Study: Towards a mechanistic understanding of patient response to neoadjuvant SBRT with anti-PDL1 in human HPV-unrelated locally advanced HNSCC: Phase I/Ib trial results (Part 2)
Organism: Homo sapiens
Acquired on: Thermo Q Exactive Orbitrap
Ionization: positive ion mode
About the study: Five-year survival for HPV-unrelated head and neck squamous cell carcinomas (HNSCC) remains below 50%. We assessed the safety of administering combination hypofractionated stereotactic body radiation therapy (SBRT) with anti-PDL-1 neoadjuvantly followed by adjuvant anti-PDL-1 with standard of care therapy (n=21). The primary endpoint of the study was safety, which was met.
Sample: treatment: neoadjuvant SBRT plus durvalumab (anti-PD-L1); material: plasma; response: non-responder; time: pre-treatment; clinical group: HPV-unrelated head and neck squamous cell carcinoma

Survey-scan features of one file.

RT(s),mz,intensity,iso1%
41,70.065,4.7e6,4
41,472.988,9.8e5,-
41,102.066,9.4e5,-
41,122.027,9.2e5,-
41,276.118,6.4e5,-
41,179.048,5.0e5,-
41,215.016,8.8e8,7
41,86.096,4.3e8,6
41,118.086,1.0e8,5
41,210.061,8.0e7,6
41,132.102,7.7e7,6
41,407.042,5.9e7,13
41,236.998,4.7e7,5
41,204.123,3.2e7,10
41,429.024,3.1e7,-
41,182.081,2.7e7,8
41,72.081,2.5e7,3
41,129.018,2.3e7,-
41,193.034,1.7e7,6
41,147.029,1.5e7,5
41,175.024,1.3e7,6
41,169.035,1.2e7,5
41,130.050,9.9e6,4
41,230.990,9.9e6,6
41,139.002,9.0e6,5
41,130.086,8.2e6,7
41,150.058,7.3e6,6
41,136.076,7.1e6,6
41,451.006,5.3e6,15
41,165.055,5.2e6,9
41,144.982,4.0e6,4
41,192.159,3.5e6,-
41,229.154,3.4e6,-
41,157.013,3.4e6,-
41,310.112,3.3e6,-
41,405.026,3.0e6,13
41,137.046,2.9e6,-
41,111.008,2.6e6,-
41,324.128,2.6e6,-
41,160.133,2.5e6,10
